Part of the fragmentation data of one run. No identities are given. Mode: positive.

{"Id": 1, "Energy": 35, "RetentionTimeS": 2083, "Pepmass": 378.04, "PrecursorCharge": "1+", "mz": [309.94], "rel": [100]}

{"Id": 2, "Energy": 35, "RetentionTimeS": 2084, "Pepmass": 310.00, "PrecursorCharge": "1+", "mz": [282.00,267.94,247.16,245.97,244.03,209.09,208.07,204.06,202.05,177.07], "rel": [100,53,8,62,32,5,5,19,10,5]}

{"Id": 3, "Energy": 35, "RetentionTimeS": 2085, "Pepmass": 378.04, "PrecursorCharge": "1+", "mz": [309.97], "rel": [100]}

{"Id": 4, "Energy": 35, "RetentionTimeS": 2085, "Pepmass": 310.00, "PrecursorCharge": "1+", "mz": [282.01,267.94,247.09,246.07,245.25,244.04,209.09,208.05,203.99,202.03,177.07], "rel": [100,52,9,55,7,30,6,5,20,10,5]}

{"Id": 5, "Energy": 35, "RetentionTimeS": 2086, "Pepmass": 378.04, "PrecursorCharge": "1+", "mz": [309.98], "rel": [100]}

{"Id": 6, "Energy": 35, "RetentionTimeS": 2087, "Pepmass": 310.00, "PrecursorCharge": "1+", "mz": [281.97,267.94,247.10,246.04,245.12,244.07,209.07,208.08,204.06,202.03,176.98], "rel": [100,54,8,57,6,29,6,5,18,9,6]}

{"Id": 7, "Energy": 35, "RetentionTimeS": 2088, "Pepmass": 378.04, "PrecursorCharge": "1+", "mz": [309.97], "rel": [100]}

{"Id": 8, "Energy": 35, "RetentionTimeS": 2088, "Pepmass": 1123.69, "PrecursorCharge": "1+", "mz": [1105.67,1065.62,1037.60,994.58], "rel": [26,100,4,8]}

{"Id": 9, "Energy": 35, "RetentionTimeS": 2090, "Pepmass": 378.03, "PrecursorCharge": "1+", "mz": [309.97], "rel": [100]}

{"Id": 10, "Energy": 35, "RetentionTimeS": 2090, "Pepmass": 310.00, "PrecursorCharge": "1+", "mz": [282.00,267.94,247.14,246.06,245.12,244.07,209.13,208.08,204.04,202.05,177.01], "rel": [100,51,10,59,6,28,6,5,18,9,6]}

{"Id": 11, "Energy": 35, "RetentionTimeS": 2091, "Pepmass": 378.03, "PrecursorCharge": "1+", "mz": [309.98], "rel": [100]}

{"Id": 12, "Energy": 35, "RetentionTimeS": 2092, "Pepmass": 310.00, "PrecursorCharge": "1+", "mz": [281.97,267.95,247.09,246.07,245.19,244.04,209.06,208.08,204.04,201.99,177.04], "rel": [100,53,8,56,8,28,6,5,18,9,5]}

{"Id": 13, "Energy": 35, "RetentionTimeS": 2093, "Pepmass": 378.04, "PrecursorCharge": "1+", "mz": [310.00], "rel": [100]}

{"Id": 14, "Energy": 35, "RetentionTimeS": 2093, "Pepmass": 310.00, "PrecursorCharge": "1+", "mz": [282.02,267.97,247.11,246.07,245.18,244.05,209.10,208.06,203.99,201.98,177.04], "rel": [100,54,7,54,7,28,6,5,19,9,6]}

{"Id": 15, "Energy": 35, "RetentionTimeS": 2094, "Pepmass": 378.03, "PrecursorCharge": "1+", "mz": [309.98], "rel": [100]}

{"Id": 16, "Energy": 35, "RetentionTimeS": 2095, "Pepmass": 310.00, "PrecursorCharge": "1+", "mz": [282.04,267.95,247.09,246.07,245.24,244.04,209.17,208.09,203.94,202.00,177.07], "rel": [100,51,7,56,6,30,6,5,19,8,6]}

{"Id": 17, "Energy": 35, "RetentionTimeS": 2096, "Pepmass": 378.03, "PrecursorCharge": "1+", "mz": [309.97], "rel": [100]}

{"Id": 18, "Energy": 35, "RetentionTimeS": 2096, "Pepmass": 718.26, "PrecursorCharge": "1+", "mz": [700.35,699.41,688.26,687.37,579.25,578.60,555.42,503.25,417.03,399.19,387.17,384.99,369.15,357.07,330.04,329.15,263.14,209.15], "rel": [15,17,10,8,39,12,6,8,100,7,66,29,7,16,6,10,26,32]}

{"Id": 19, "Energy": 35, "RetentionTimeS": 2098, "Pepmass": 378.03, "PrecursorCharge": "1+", "mz": [309.99], "rel": [100]}

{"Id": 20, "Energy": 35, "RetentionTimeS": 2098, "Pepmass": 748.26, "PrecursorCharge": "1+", "mz": [729.31,702.17,609.12,596.89,581.27,417.20,385.03,357.14,329.99,312.15,263.16,223.03,209.17], "rel": [4,10,20,5,7,100,6,5,8,4,7,5,7]}

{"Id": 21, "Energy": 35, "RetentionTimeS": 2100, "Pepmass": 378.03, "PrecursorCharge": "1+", "mz": [309.97], "rel": [100]}

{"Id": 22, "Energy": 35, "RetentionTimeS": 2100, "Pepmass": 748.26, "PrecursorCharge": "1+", "mz": [736.59,730.23,702.16,609.35,608.73,597.12,417.10,385.03,330.04,312.00,263.18,209.16], "rel": [4,5,5,14,6,5,100,5,7,6,6,4]}

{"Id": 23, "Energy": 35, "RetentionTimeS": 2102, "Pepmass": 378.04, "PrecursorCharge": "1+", "mz": [309.94], "rel": [100]}

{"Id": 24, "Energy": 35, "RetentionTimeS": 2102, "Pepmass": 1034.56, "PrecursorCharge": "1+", "mz": [1016.57,902.49,578.48,416.38], "rel": [100,5,5,6]}

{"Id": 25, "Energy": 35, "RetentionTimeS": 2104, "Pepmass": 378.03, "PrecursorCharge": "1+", "mz": [309.99], "rel": [100]}

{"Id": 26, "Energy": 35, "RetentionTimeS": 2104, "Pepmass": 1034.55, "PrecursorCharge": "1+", "mz": [1016.52,902.51,578.45,416.48,398.39], "rel": [100,5,4,6,4]}

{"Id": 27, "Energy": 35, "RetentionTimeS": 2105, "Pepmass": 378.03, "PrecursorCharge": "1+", "mz": [309.98], "rel": [100]}

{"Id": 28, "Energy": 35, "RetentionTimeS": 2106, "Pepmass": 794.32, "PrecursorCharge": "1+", "mz": [776.26,775.25,764.15,763.35,762.25,761.33,758.17,757.16,747.37,744.13,743.20,725.21,632.30,599.22,596.62,579.07,417.05,385.23], "rel": [83,84,23,29,56,70,36,43,18,37,22,15,20,18,26,49,100,18]}

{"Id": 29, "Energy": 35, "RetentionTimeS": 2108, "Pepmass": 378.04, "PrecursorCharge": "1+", "mz": [309.96], "rel": [100]}

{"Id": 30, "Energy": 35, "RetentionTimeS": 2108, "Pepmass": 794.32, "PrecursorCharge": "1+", "mz": [776.38,775.75,775.10,772.24,770.19,764.53,763.64,762.38,761.25,758.29,757.13,748.09,743.21,631.21,596.84,579.11,417.07,385.11], "rel": [60,24,44,19,20,19,26,46,73,19,25,22,22,27,21,26,100,25]}

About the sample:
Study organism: Hevea brasiliensis
Instrument: LTQ-FT (Thermo Fisher Scientific)
Sample: tissue: leaf; organism: Hevea brasiliensis; isolate: KDRI2022_MSR1_SSP002
Title: Hevea brasiliensis leaf metabolite analysis
